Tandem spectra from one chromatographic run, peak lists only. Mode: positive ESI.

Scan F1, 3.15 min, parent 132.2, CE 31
86.1 [100%]

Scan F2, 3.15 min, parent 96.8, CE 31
69.0 [100%], 79.1 [96%], 55.1 [53%], 70.3 [10%], 67.2 [9%], 96.5 [7%], 97.2 [3%]

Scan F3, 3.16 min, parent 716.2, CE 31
670.0 [100%], 520.9 [62%], 570.4 [61%], 605.8 [59%], 571.1 [47%], 610.1 [35%], 663.5 [34%], 561.6 [33%], 702.0 [33%], 702.6 [29%], 601.9 [28%], 651.3 [26%], 596.2 [25%], 559.2 [24%], 650.7 [23%], 634.9 [23%], 556.5 [22%], 699.9 [21%], 606.4 [20%], 696.5 [19%], 671.0 [18%], 630.6 [18%], 597.5 [16%], 512.1 [15%], 704.8 [15%], 664.3 [11%], 548.0 [11%], 592.7 [11%]

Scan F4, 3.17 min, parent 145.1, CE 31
85.1 [100%], 127.0 [53%], 86.1 [7%], 103.1 [5%], 99.2 [4%], 89.1 [4%]

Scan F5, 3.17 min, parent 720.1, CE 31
513.6 [100%], 670.3 [94%], 669.7 [92%], 662.3 [80%], 577.2 [67%], 559.2 [57%], 705.6 [55%], 478.2 [53%], 656.6 [38%], 624.3 [35%], 663.0 [34%], 704.7 [34%], 648.1 [31%], 665.3 [30%], 514.4 [27%], 560.3 [27%], 550.4 [26%], 706.8 [26%], 570.4 [24%], 556.2 [23%], 691.2 [22%], 460.2 [21%], 630.7 [21%], 606.0 [19%], 613.8 [18%], 613.1 [17%], 605.0 [16%], 377.2 [16%]

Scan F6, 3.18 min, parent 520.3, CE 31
503.2 [100%]

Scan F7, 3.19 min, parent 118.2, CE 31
72.1 [100%]

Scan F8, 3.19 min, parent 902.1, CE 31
852.3 [100%], 853.2 [29%], 843.3 [17%], 877.4 [12%], 878.4 [12%], 863.4 [11%], 763.4 [9%], 798.9 [8%], 822.4 [8%], 867.7 [8%], 521.0 [8%], 760.5 [7%], 888.6 [7%], 813.7 [7%], 849.8 [7%], 816.2 [7%], 755.0 [7%], 717.4 [6%], 605.5 [6%], 855.1 [6%], 873.4 [6%], 830.2 [5%], 869.9 [5%], 886.9 [5%], 856.0 [5%], 764.4 [5%], 785.8 [4%], 793.8 [4%]

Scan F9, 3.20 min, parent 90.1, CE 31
72.0 [100%], 62.0 [73%], 61.3 [29%], 90.0 [6%], 57.1 [5%], 73.1 [4%], 58.0 [3%]

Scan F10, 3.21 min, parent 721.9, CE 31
679.4 [100%], 521.0 [56%], 605.7 [55%], 570.3 [52%], 617.3 [41%], 660.3 [38%], 571.0 [35%], 642.0 [35%], 561.6 [31%], 711.2 [29%], 663.4 [27%], 556.5 [25%], 568.6 [25%], 597.0 [24%], 711.9 [22%], 680.1 [21%], 606.5 [21%], 611.2 [21%], 512.0 [18%], 705.8 [17%], 706.5 [12%], 612.2 [12%], 637.6 [11%], 547.6 [10%], 521.9 [10%], 562.4 [10%], 613.0 [10%], 569.5 [10%]

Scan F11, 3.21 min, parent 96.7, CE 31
69.1 [100%], 55.1 [35%], 79.1 [28%], 67.5 [10%]

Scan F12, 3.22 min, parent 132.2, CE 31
86.1 [100%]

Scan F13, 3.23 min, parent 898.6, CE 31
845.7 [100%], 845.0 [62%], 836.3 [24%], 817.9 [18%], 811.9 [16%], 878.5 [16%], 864.1 [16%], 877.4 [13%], 563.6 [12%], 732.2 [10%], 674.6 [10%], 794.0 [9%], 749.6 [9%], 859.4 [8%], 712.9 [8%], 763.4 [8%], 520.8 [7%], 860.3 [7%], 570.4 [7%], 869.8 [6%], 814.9 [6%], 851.0 [6%], 796.6 [6%], 861.4 [6%], 782.6 [6%], 886.4 [6%], 776.1 [6%], 600.5 [6%]

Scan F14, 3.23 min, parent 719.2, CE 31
674.8 [100%], 570.5 [66%], 521.0 [50%], 606.0 [46%], 561.7 [42%], 655.7 [34%], 663.5 [29%], 706.9 [24%], 556.5 [23%], 613.9 [21%], 638.5 [20%], 707.6 [20%], 563.4 [19%], 564.2 [17%], 596.9 [15%], 571.4 [15%], 634.0 [15%], 606.9 [14%], 597.6 [12%], 701.4 [12%], 679.2 [11%], 512.0 [11%], 600.9 [10%], 708.4 [10%], 609.2 [9%], 547.6 [8%], 591.6 [7%], 548.6 [7%]

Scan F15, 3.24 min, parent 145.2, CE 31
85.1 [100%], 127.0 [50%], 86.1 [6%], 103.1 [5%], 99.1 [4%], 89.1 [4%]

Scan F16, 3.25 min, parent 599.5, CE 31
564.0 [100%], 570.4 [42%], 562.7 [34%], 521.0 [22%], 576.8 [22%], 568.6 [16%], 561.7 [15%], 582.5 [12%], 534.6 [10%], 586.0 [10%], 439.2 [10%], 571.3 [9%], 566.3 [7%], 559.1 [7%], 543.0 [7%], 430.4 [7%], 563.4 [6%], 506.7 [6%], 512.4 [6%], 577.4 [6%], 522.0 [5%], 492.0 [5%], 423.1 [5%], 488.6 [5%], 590.3 [5%], 586.8 [4%], 558.0 [4%], 450.7 [4%]

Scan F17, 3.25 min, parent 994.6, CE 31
866.6 [100%], 927.7 [19%], 928.3 [10%], 950.5 [8%], 822.7 [7%], 861.0 [6%], 889.8 [5%], 865.8 [5%], 385.1 [4%], 890.6 [4%], 883.7 [3%], 921.8 [3%], 944.7 [2%]

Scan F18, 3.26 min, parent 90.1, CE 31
72.1 [100%], 62.0 [99%], 61.1 [29%], 73.2 [6%], 71.1 [2%]

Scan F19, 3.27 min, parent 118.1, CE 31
72.1 [100%]

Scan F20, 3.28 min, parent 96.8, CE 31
69.2 [100%], 79.1 [69%], 55.0 [57%], 68.3 [47%], 97.0 [39%], 56.2 [16%], 67.1 [7%]

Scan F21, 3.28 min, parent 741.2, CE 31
673.6 [100%], 668.6 [79%], 682.4 [63%], 677.3 [46%], 683.0 [42%], 633.0 [41%], 624.1 [33%], 619.0 [28%], 660.5 [25%], 515.3 [24%], 548.2 [22%], 687.2 [20%], 659.5 [15%], 678.3 [15%], 723.1 [14%], 674.5 [13%], 732.0 [12%], 435.1 [11%], 669.5 [9%], 651.3 [9%], 632.2 [7%], 709.6 [7%], 633.9 [6%], 664.8 [6%], 549.4 [6%], 688.3 [6%], 588.3 [5%], 520.3 [5%]

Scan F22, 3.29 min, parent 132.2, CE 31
86.1 [100%]

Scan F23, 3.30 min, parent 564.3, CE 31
547.2 [100%], 503.2 [2%]

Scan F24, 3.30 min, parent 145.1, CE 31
85.1 [100%], 127.1 [50%], 86.1 [7%], 103.2 [5%], 99.1 [3%]

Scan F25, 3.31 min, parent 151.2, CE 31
123.1 [100%], 124.2 [19%], 107.2 [2%]

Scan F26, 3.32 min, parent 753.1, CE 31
678.5 [100%], 622.0 [89%], 613.1 [39%], 631.0 [31%], 687.3 [21%], 622.9 [14%], 687.9 [12%], 679.4 [11%], 669.5 [10%], 734.8 [9%], 744.1 [9%], 673.3 [7%], 674.1 [6%], 665.0 [5%], 295.1 [5%], 664.2 [5%], 609.0 [5%], 735.6 [4%], 581.0 [4%], 722.2 [4%], 571.4 [4%], 613.9 [3%], 721.4 [3%], 529.9 [3%], 666.1 [3%], 580.3 [3%], 688.5 [3%], 696.6 [3%]

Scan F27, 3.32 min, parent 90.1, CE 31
72.1 [100%], 62.1 [65%], 61.3 [46%], 57.1 [6%], 58.2 [6%], 90.1 [5%], 73.2 [2%], 70.8 [2%]

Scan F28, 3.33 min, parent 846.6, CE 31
518.1 [100%], 795.6 [63%], 651.8 [44%], 800.8 [44%], 743.2 [41%], 595.4 [33%], 665.7 [33%], 799.8 [27%], 820.6 [26%], 596.1 [22%], 717.4 [22%], 783.4 [21%], 546.1 [21%], 751.3 [20%], 715.2 [19%], 821.6 [18%], 652.7 [17%], 784.3 [17%], 801.5 [17%], 519.1 [17%], 675.6 [16%], 796.6 [16%], 445.1 [15%], 791.8 [15%], 688.2 [14%], 750.3 [14%], 819.9 [13%], 828.7 [13%]

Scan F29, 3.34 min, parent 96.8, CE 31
69.1 [100%], 79.1 [81%], 55.1 [45%], 67.9 [22%]

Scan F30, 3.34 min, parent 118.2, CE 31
72.1 [100%]

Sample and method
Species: Rattus norvegicus
MS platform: Thermo Q Exactive Orbitrap
Sample: material: brain tissue; method: positive mode, reversed phase C18-PFP; chromatography: Reversed phase; ACE Excel 2 C18-PFP (100 x 2.1mm, 2um)
Title: Cocaine administration and withdrawal
